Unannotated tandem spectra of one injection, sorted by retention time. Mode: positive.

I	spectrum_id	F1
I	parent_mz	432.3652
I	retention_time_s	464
# m/z | Abundance
416.3455 | 4
416.3083 | 5
415.3264 | 10
399.2741 | 6
396.3317 | 9
373.0872 | 5
318.6931 | 13
310.2935 | 11
309.2796 | 100
284.2674 | 6
284.2271 | 6
283.2629 | 17
254.1991 | 9
221.1531 | 6
164.0898 | 6
137.1335 | 6
120.0818 | 5
99.0462 | 5
98.9858 | 14
95.0835 | 7
87.0431 | 7
$$$$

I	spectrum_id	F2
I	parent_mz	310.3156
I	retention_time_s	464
# m/z | Abundance
212.2397 | 64
202.1484 | 41
175.1163 | 51
149.1241 | 82
123.1187 | 74
123.0778 | 100
109.1014 | 69
100.0489 | 72
97.0653 | 69
86.1036 | 59
$$$$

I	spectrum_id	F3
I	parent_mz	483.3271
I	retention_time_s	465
# m/z | Abundance
483.3279 | 51
481.3527 | 100
117.0819 | 5
$$$$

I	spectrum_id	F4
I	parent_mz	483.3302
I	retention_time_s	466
# m/z | Abundance
483.3306 | 46
481.3481 | 100
$$$$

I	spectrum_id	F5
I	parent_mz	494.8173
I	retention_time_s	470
# m/z | Abundance
494.8207 | 30
492.3940 | 6
390.8162 | 6
382.2641 | 6
313.3145 | 10
312.3014 | 18
311.2957 | 100
299.2884 | 8
298.2852 | 21
297.2747 | 24
227.2045 | 15
219.1283 | 5
199.1808 | 9
199.1618 | 8
178.1177 | 5
177.1119 | 8
171.1371 | 24
134.0925 | 5
133.0858 | 37
124.0808 | 6
95.0853 | 11
89.0609 | 15
$$$$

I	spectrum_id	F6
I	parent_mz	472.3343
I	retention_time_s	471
# m/z | Abundance
470.3527 | 23
469.3505 | 63
389.3183 | 6
311.3035 | 14
309.2844 | 9
293.2441 | 6
233.1607 | 8
227.2025 | 42
199.1714 | 28
193.1955 | 8
184.1797 | 7
183.1757 | 14
173.1580 | 6
171.1382 | 100
159.0259 | 5
133.0853 | 18
131.0727 | 6
116.1096 | 7
109.1024 | 9
89.0581 | 7
83.0866 | 7
81.0732 | 7
$$$$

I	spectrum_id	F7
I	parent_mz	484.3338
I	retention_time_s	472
# m/z | Abundance
482.3571 | 5
481.3558 | 6
421.2416 | 6
377.2203 | 6
338.3645 | 6
312.2987 | 35
311.2959 | 100
311.2550 | 5
311.2168 | 5
257.1761 | 5
231.1965 | 6
227.2038 | 9
202.1070 | 4
172.1363 | 4
171.1413 | 8
167.0970 | 5
117.0922 | 5
109.1009 | 7
89.0608 | 6
$$$$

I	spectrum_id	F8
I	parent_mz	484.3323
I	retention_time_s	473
# m/z | Abundance
312.2991 | 25
311.2940 | 100
171.1396 | 6
115.1117 | 5
89.0602 | 11
85.1012 | 5
$$$$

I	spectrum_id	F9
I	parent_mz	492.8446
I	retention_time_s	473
# m/z | Abundance
312.2993 | 17
311.2949 | 100
177.1133 | 14
133.0869 | 26
89.0589 | 13
$$$$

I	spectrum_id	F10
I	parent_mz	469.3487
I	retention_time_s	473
# m/z | Abundance
469.3488 | 64
467.5345 | 25
467.4622 | 6
467.3289 | 10
466.5315 | 28
391.1678 | 5
312.2933 | 12
311.2945 | 100
309.2028 | 5
296.3340 | 5
289.2927 | 12
289.2615 | 5
264.0031 | 7
215.1107 | 6
205.1930 | 7
193.2007 | 9
177.1140 | 5
129.0715 | 6
126.0201 | 6
123.1240 | 5
102.0680 | 8
89.0632 | 9
$$$$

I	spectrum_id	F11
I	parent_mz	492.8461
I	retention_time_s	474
# m/z | Abundance
312.2961 | 10
311.2959 | 100
177.1138 | 7
155.0977 | 5
133.0868 | 11
89.0592 | 18
$$$$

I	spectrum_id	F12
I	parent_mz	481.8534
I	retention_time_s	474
# m/z | Abundance
463.3985 | 5
312.2973 | 21
311.2953 | 100
267.2657 | 6
166.0948 | 5
133.0868 | 5
123.1156 | 5
115.1153 | 6
97.1009 | 5
89.0597 | 22
85.1028 | 4
$$$$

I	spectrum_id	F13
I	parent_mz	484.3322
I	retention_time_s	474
# m/z | Abundance
313.3013 | 4
312.2990 | 20
311.2948 | 100
267.2709 | 7
177.1126 | 5
166.0886 | 5
89.0604 | 8
85.1017 | 4
81.0699 | 4
$$$$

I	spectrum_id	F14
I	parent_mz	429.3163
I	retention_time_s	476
# m/z | Abundance
313.3056 | 7
312.3007 | 17
311.2962 | 100
272.2195 | 7
243.1498 | 5
200.1796 | 6
177.1104 | 6
174.9184 | 7
146.0897 | 5
133.0878 | 25
127.1154 | 5
124.0796 | 4
112.1210 | 5
109.1022 | 5
102.0688 | 11
97.1048 | 4
96.0887 | 4
95.0839 | 11
89.0614 | 24
$$$$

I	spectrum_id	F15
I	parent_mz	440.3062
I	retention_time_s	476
# m/z | Abundance
438.5027 | 17
438.3786 | 10
437.2461 | 9
421.3497 | 9
402.3258 | 8
312.2947 | 20
311.2918 | 100
287.1431 | 12
267.2671 | 18
258.0352 | 16
239.2477 | 11
219.1157 | 9
177.1067 | 9
144.0785 | 12
138.1400 | 9
133.0872 | 10
109.1029 | 23
102.0614 | 10
97.0998 | 17
95.0837 | 11
89.0622 | 22
85.1029 | 10
$$$$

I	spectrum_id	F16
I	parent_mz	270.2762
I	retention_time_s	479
# m/z | Abundance
270.2788 | 100
252.2715 | 5
135.1183 | 9
$$$$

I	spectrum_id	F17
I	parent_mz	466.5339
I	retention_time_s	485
# m/z | Abundance
466.5350 | 100
423.3252 | 4
387.2961 | 3
345.1748 | 4
342.2932 | 4
283.2702 | 6
263.2299 | 3
254.0273 | 7
242.2867 | 5
227.2088 | 5
201.0719 | 4
188.0782 | 3
175.1459 | 5
135.1172 | 5
133.0892 | 7
95.0888 | 4
$$$$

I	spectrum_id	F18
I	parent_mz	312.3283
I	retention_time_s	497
# m/z | Abundance
312.3281 | 100
310.3027 | 10
270.3098 | 11
239.1585 | 5
217.2154 | 5
142.1261 | 6
107.0838 | 6
$$$$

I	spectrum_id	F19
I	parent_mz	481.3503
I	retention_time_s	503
# m/z | Abundance
481.3538 | 100
479.2404 | 10
461.3443 | 6
412.1021 | 5
371.2332 | 6
312.8671 | 4
284.2681 | 6
245.2217 | 6
211.1736 | 8
209.1033 | 7
197.1892 | 9
155.1416 | 6
137.1295 | 6
117.0958 | 6
101.0605 | 7
98.9908 | 9
87.0412 | 8
$$$$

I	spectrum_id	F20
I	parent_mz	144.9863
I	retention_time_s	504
# m/z | Abundance
144.9826 | 53
132.9624 | 7
131.9623 | 44
121.9664 | 100
103.9544 | 5
76.9320 | 4
$$$$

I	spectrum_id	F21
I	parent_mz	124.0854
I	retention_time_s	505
# m/z | Abundance
124.0873 | 100
121.9678 | 6
$$$$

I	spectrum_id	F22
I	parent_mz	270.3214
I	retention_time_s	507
# m/z | Abundance
258.8456 | 100
161.1343 | 73
95.0510 | 100
$$$$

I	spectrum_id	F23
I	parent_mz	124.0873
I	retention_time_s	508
# m/z | Abundance
124.0890 | 100
83.0612 | 9
81.0688 | 4
$$$$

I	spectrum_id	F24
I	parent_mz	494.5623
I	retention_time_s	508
# m/z | Abundance
494.5671 | 100
492.5389 | 5
491.4240 | 4
491.3877 | 7
447.3661 | 5
433.3260 | 5
313.3096 | 4
284.8184 | 5
270.3086 | 4
268.1647 | 4
265.1601 | 5
258.8726 | 4
242.2836 | 4
239.1456 | 7
175.1456 | 5
158.1234 | 5
133.0891 | 7
128.9675 | 5
98.9842 | 10
97.1048 | 8
95.0882 | 6
82.0746 | 5
$$$$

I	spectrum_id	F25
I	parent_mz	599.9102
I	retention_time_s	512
# m/z | Abundance
597.4307 | 14
457.2914 | 4
377.2634 | 5
331.2183 | 4
311.2963 | 6
301.2065 | 7
257.2402 | 4
240.1814 | 6
233.1815 | 4
228.2038 | 17
227.2002 | 100
214.1529 | 6
199.1672 | 8
185.1340 | 4
183.0658 | 5
158.1067 | 4
137.1105 | 4
101.0984 | 4
99.0838 | 5
89.0607 | 7
87.0458 | 7
$$$$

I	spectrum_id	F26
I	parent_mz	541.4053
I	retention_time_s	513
# m/z | Abundance
541.4072 | 100
539.5466 | 6
539.3912 | 17
538.5566 | 7
522.4899 | 4
397.2870 | 6
312.2887 | 7
299.3131 | 3
284.2901 | 4
283.2627 | 15
282.2992 | 8
243.1137 | 3
238.8769 | 4
225.0448 | 3
199.1325 | 10
173.9794 | 6
146.0863 | 3
118.0911 | 4
89.0582 | 4
87.0451 | 17
85.1031 | 3
81.0330 | 4
$$$$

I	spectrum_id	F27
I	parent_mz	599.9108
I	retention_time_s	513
# m/z | Abundance
597.4483 | 6
301.1946 | 4
229.2128 | 4
228.2013 | 7
227.1992 | 100
221.1401 | 5
173.1517 | 4
156.1018 | 6
133.0872 | 5
117.0934 | 18
115.1097 | 5
87.0455 | 9
81.0328 | 6
$$$$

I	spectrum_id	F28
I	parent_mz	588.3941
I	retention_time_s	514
# m/z | Abundance
588.3884 | 48
586.4072 | 12
585.9104 | 11
585.4349 | 8
577.9229 | 4
311.2976 | 4
255.2312 | 9
233.1731 | 4
228.2040 | 12
227.2007 | 100
199.1701 | 6
177.1086 | 7
117.0901 | 5
115.1098 | 6
88.0475 | 6
$$$$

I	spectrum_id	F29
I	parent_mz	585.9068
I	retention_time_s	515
# m/z | Abundance
585.9083 | 25
584.3858 | 9
583.4101 | 10
506.8467 | 8
309.2638 | 7
255.2324 | 10
244.2111 | 6
228.2073 | 16
227.2009 | 100
199.1696 | 8
199.1368 | 10
186.1126 | 7
183.1795 | 6
175.1340 | 10
173.1535 | 7
171.1111 | 6
160.1154 | 7
130.0869 | 8
117.0928 | 25
115.1116 | 13
102.0769 | 6
82.0764 | 6
$$$$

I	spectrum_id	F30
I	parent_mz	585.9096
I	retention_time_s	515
# m/z | Abundance
585.9086 | 13
583.4192 | 10
323.1867 | 5
321.2286 | 5
310.2837 | 6
255.2321 | 18
233.1773 | 19
228.2065 | 21
227.2003 | 100
211.1474 | 5
199.1736 | 6
175.1351 | 10
173.1529 | 9
172.1158 | 5
133.0878 | 10
123.1184 | 5
117.0896 | 5
99.0804 | 5
95.0869 | 6
86.0587 | 7
83.0915 | 5
81.0704 | 7
$$$$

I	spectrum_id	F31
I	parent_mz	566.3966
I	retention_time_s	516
# m/z | Abundance
564.4908 | 6
563.3703 | 5
327.3475 | 5
311.3085 | 6
310.3083 | 17
309.2830 | 17
309.1508 | 6
288.2333 | 5
282.2819 | 19
228.2023 | 17
227.2007 | 100
225.9113 | 4
199.1374 | 7
183.1792 | 5
177.1172 | 5
131.0717 | 6
117.0908 | 10
89.0586 | 5
$$$$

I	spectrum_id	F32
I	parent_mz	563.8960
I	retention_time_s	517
# m/z | Abundance
563.8996 | 12
561.3223 | 15
559.9202 | 4
547.9366 | 5
457.2771 | 6
315.2537 | 4
311.3018 | 6
310.3170 | 18
284.2675 | 6
283.2801 | 6
282.2800 | 11
255.2389 | 5
229.2028 | 7
228.2001 | 10
227.2020 | 100
201.1705 | 5
199.1709 | 8
183.1769 | 7
175.1297 | 6
133.0890 | 8
117.0899 | 4
89.0598 | 6
$$$$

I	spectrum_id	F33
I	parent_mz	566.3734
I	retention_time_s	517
# m/z | Abundance
566.3693 | 100
564.3683 | 3
563.9076 | 7
563.3354 | 5
494.5126 | 3
428.2657 | 3
311.2941 | 5
310.3080 | 7
309.2778 | 4
309.1991 | 3
301.2033 | 4
283.2609 | 5
282.2772 | 14
262.7059 | 3
235.1218 | 3
228.2023 | 10
227.2014 | 43
199.1722 | 5
176.0890 | 3
175.1501 | 3
117.0389 | 3
99.0778 | 3
$$$$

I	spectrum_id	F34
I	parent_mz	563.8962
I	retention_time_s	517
# m/z | Abundance
563.9047 | 29
562.3204 | 21
561.3306 | 22
560.3954 | 9
523.2783 | 7
516.3278 | 7
384.2910 | 7
327.3366 | 13
312.3101 | 7
310.3058 | 20
309.3242 | 7
299.3115 | 10
284.2691 | 9
282.2768 | 12
279.1956 | 8
228.2090 | 13
227.2003 | 100
199.1308 | 9
183.1747 | 14
139.0531 | 7
117.0938 | 11
97.9177 | 7
$$$$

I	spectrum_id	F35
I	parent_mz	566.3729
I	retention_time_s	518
# m/z | Abundance
566.3731 | 100
563.3863 | 4
563.3388 | 4
544.6781 | 3
486.4607 | 5
480.6809 | 3
345.2314 | 4
330.1638 | 4
310.3113 | 9
309.3291 | 4
284.2840 | 3
283.2634 | 6
282.2795 | 10
281.2952 | 6
276.1935 | 3
255.2215 | 3
228.2013 | 10
227.2017 | 46
183.1771 | 5
177.1133 | 4
99.0829 | 5
87.0410 | 5
$$$$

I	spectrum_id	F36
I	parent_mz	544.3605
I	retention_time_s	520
# m/z | Abundance
544.3572 | 100
542.3704 | 10
541.8850 | 6
541.3833 | 7
422.2968 | 6
302.2142 | 8
301.2920 | 10
284.2530 | 7
283.2622 | 10
269.1595 | 8
247.8409 | 7
229.2068 | 6
227.1889 | 11
203.1415 | 9
195.2095 | 7
185.2053 | 7
183.1783 | 6
177.1667 | 6
172.1327 | 6
146.0914 | 7
117.1002 | 10
98.1011 | 6
$$$$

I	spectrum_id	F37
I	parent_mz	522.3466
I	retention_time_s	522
# m/z | Abundance
522.3449 | 100
520.5453 | 16
519.5743 | 22
519.4127 | 21
469.3415 | 28
460.8012 | 17
394.2230 | 16
325.3114 | 20
311.2999 | 16
283.2693 | 31
268.2129 | 21
241.1769 | 34
227.2155 | 28
221.1368 | 21
180.1862 | 23
171.1314 | 21
163.1350 | 23
160.1227 | 17
157.1274 | 38
149.1374 | 17
111.1176 | 16
81.0594 | 18
$$$$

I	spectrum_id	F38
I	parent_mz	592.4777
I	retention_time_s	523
# m/z | Abundance
592.4819 | 56
590.3972 | 6
575.4564 | 6
389.2570 | 5
327.3389 | 11
311.2968 | 10
310.3099 | 24
256.2372 | 21
255.2326 | 87
241.2317 | 5
228.2043 | 11
227.2021 | 62
200.1728 | 10
199.1685 | 50
175.1322 | 15
172.1409 | 8
171.1386 | 100
166.1248 | 5
139.0268 | 5
117.0921 | 27
101.0983 | 5
87.0455 | 8
$$$$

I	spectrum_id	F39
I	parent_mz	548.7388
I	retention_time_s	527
# m/z | Abundance
369.2439 | 8
349.2632 | 9
311.2870 | 8
296.2656 | 6
255.2283 | 15
242.2314 | 7
239.1269 | 6
233.1789 | 12
228.2031 | 6
227.1989 | 8
211.2054 | 7
200.1721 | 6
199.1680 | 10
175.1345 | 19
171.1402 | 7
157.1248 | 13
146.1102 | 12
137.1099 | 16
117.0908 | 100
101.0965 | 19
91.0565 | 6
90.0628 | 8
$$$$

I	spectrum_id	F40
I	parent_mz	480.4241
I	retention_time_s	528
# m/z | Abundance
478.8335 | 12
477.3894 | 6
477.3245 | 6
450.5417 | 5
436.9110 | 6
436.3697 | 10
436.3287 | 4
435.3768 | 6
419.4390 | 5
311.2953 | 7
282.2882 | 8
268.1660 | 5
264.2703 | 11
236.2306 | 5
225.8647 | 6
221.1436 | 8
203.1325 | 6
153.0718 | 7
98.9858 | 100
97.1070 | 6
95.0865 | 6
80.9749 | 6
$$$$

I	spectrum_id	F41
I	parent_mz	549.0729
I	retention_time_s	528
# m/z | Abundance
496.6506 | 10
349.2537 | 18
291.2069 | 8
283.2868 | 7
267.1754 | 7
255.2283 | 12
233.1482 | 11
227.2020 | 14
204.1515 | 12
176.1368 | 13
175.1368 | 85
171.1404 | 22
163.0710 | 8
146.1124 | 19
118.0921 | 9
117.0924 | 100
115.1158 | 7
115.0781 | 8
108.0872 | 16
101.0989 | 9
98.9884 | 9
87.0426 | 12
$$$$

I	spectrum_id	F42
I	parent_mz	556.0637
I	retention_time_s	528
# m/z | Abundance
554.4099 | 22
553.4082 | 100
553.3449 | 6
369.2528 | 5
309.2059 | 7
294.1851 | 6
273.1866 | 10
244.1601 | 9
239.1815 | 6
233.1713 | 10
227.2045 | 17
215.1438 | 12
195.8047 | 6
186.1252 | 13
179.1773 | 5
175.1335 | 17
173.0420 | 5
163.9973 | 6
117.0905 | 32
101.1011 | 6
99.0791 | 13
87.0460 | 7
$$$$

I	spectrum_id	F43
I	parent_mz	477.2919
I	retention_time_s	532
# m/z | Abundance
436.3586 | 5
435.3563 | 13
267.1721 | 20
98.9848 | 100
$$$$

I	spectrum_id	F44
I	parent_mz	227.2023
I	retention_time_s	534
# m/z | Abundance
227.2000 | 100
180.1826 | 6
161.1162 | 7
158.9685 | 9
135.1199 | 10
122.0835 | 7
83.0858 | 9
$$$$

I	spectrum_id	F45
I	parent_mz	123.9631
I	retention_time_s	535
# m/z | Abundance
123.9642 | 100
102.9545 | 20
$$$$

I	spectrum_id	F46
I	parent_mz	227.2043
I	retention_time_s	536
# m/z | Abundance
211.1729 | 83
184.2270 | 62
156.8849 | 79
142.0894 | 100
111.1162 | 83
83.0861 | 66
$$$$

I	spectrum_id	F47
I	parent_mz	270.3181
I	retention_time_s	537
# m/z | Abundance
270.3174 | 100
254.2514 | 4
252.1769 | 5
230.2482 | 5
197.1207 | 5
175.0872 | 4
$$$$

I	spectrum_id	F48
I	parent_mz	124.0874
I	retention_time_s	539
# m/z | Abundance
124.0867 | 100
123.9631 | 17
123.0929 | 6
$$$$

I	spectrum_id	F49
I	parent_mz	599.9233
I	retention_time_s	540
# m/z | Abundance
599.9266 | 67
598.4230 | 22
511.3967 | 16
451.2353 | 15
376.2463 | 19
341.1903 | 16
335.2588 | 17
313.2781 | 19
312.2265 | 16
283.2656 | 15
256.2354 | 23
255.2327 | 80
228.2081 | 33
227.2005 | 100
223.2012 | 15
213.0079 | 18
175.1425 | 16
133.0891 | 21
131.0712 | 17
101.0586 | 15
95.0864 | 21
87.0423 | 45
$$$$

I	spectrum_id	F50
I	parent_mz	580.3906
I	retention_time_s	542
# m/z | Abundance
580.3909 | 100
545.3723 | 8
351.2330 | 6
350.2579 | 7
324.2887 | 10
323.3036 | 10
283.2654 | 6
282.2862 | 27
282.2384 | 7
270.7162 | 8
256.2312 | 8
255.2319 | 20
255.1467 | 6
228.9674 | 6
228.2033 | 15
227.2018 | 23
175.1359 | 14
163.1452 | 6
131.0679 | 7
117.0920 | 25
99.0811 | 6
98.1048 | 6
$$$$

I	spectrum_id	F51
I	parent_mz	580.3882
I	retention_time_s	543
# m/z | Abundance
580.3908 | 100
578.4094 | 8
497.3517 | 5
476.3418 | 4
447.2906 | 6
407.3261 | 4
327.3387 | 4
310.3079 | 7
299.3066 | 4
283.2736 | 9
282.2823 | 5
281.2970 | 6
273.1920 | 6
255.2330 | 12
227.2010 | 35
215.1452 | 5
204.1607 | 5
186.1199 | 7
133.0918 | 4
117.0924 | 8
115.0758 | 5
81.0330 | 4
$$$$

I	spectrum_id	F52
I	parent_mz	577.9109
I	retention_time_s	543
# m/z | Abundance
577.9123 | 50
576.3832 | 18
575.4178 | 23
545.3856 | 17
324.2888 | 13
310.3089 | 26
282.2791 | 31
256.2332 | 21
255.2321 | 100
244.1868 | 12
244.1655 | 23
233.2351 | 14
233.1747 | 23
227.1980 | 56
215.1434 | 24
186.1240 | 42
183.1783 | 16
175.1365 | 12
118.0964 | 23
117.0904 | 51
101.0946 | 14
81.0329 | 27
$$$$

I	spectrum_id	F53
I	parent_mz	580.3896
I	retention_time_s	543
# m/z | Abundance
580.3906 | 100
578.4500 | 4
578.3969 | 9
577.9119 | 14
517.3270 | 3
341.3153 | 4
300.3076 | 3
282.2707 | 4
279.1930 | 4
273.1846 | 7
256.2429 | 3
255.2335 | 9
233.1785 | 4
228.2065 | 5
227.1994 | 13
215.1510 | 5
199.1683 | 4
186.1250 | 9
175.1326 | 7
157.1097 | 4
85.1049 | 3
81.0333 | 10
$$$$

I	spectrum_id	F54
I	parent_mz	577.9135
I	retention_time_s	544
# m/z | Abundance
575.3943 | 49
561.5060 | 17
341.3159 | 37
325.2893 | 19
283.2810 | 23
280.2625 | 25
273.1868 | 37
270.7104 | 19
256.2465 | 17
255.2310 | 61
244.1689 | 62
228.2076 | 31
227.2029 | 59
215.1459 | 39
191.1321 | 19
186.1246 | 48
175.1341 | 75
117.0903 | 100
101.0989 | 33
87.0445 | 30
81.0328 | 17
79.0618 | 24
$$$$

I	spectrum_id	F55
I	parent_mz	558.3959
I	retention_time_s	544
# m/z | Abundance
556.5591 | 20
555.7924 | 22
542.5075 | 27
540.2613 | 18
515.3663 | 21
503.3295 | 24
447.2463 | 20
353.1768 | 17
309.2706 | 20
283.2597 | 56
262.2474 | 20
255.2342 | 39
229.2165 | 26
227.1989 | 91
199.1631 | 25
177.1221 | 20
175.1337 | 48
124.0885 | 19
117.0937 | 18
99.0773 | 21
87.0427 | 100
81.0287 | 28
$$$$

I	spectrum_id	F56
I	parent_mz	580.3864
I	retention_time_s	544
# m/z | Abundance
580.3904 | 100
578.4092 | 9
577.9091 | 9
577.4426 | 5
563.5577 | 7
531.1337 | 5
406.3448 | 4
381.2516 | 5
341.3283 | 7
324.2884 | 8
310.3171 | 8
293.2022 | 5
291.1798 | 5
282.2798 | 16
273.1871 | 6
255.2323 | 27
227.2023 | 10
186.1247 | 7
175.1317 | 9
139.0827 | 5
127.1481 | 6
81.0726 | 4
$$$$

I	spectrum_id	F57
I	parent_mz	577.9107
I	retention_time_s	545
# m/z | Abundance
577.9084 | 69
576.3997 | 58
575.3813 | 67
575.3104 | 29
553.3575 | 32
447.3011 | 30
389.2544 | 36
296.2570 | 43
295.2787 | 48
255.2340 | 100
246.1752 | 27
228.2045 | 32
227.2016 | 57
215.1477 | 37
198.9132 | 30
175.1336 | 36
157.1240 | 54
134.0850 | 28
133.0845 | 28
117.0909 | 39
99.0806 | 42
81.0321 | 48
$$$$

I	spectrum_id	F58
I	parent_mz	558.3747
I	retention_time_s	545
# m/z | Abundance
558.3796 | 100
556.3787 | 7
542.4994 | 6
531.0942 | 6
520.2589 | 7
503.3305 | 9
447.3195 | 5
359.4120 | 6
265.2708 | 4
264.7376 | 5
262.2618 | 8
255.2357 | 7
238.9079 | 5
227.1998 | 12
217.1463 | 4
156.0934 | 7
149.1308 | 5
133.0836 | 5
124.0878 | 13
123.0906 | 11
98.9887 | 5
83.0868 | 4
$$$$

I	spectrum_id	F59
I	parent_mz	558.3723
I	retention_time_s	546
# m/z | Abundance
558.3712 | 100
556.3622 | 10
555.4115 | 8
543.5015 | 12
542.4931 | 27
529.9296 | 7
525.4818 | 8
521.4361 | 9
515.3040 | 16
421.2281 | 8
331.2854 | 9
282.2773 | 8
265.2732 | 23
264.2713 | 49
255.2276 | 16
247.2308 | 8
227.1970 | 10
205.1055 | 8
199.1705 | 12
124.0896 | 29
111.1155 | 7
87.0448 | 16
$$$$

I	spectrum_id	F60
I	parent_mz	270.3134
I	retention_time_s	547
# m/z | Abundance
268.2686 | 57
226.2358 | 60
225.0688 | 38
207.2119 | 35
99.0827 | 42
85.0999 | 100
84.0872 | 57
$$$$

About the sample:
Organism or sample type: Homo sapiens
Mass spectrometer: maXis impact HD
Sample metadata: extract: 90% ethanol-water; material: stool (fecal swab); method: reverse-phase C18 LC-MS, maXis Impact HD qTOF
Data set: American Gut Phase 1 - Metabolomics
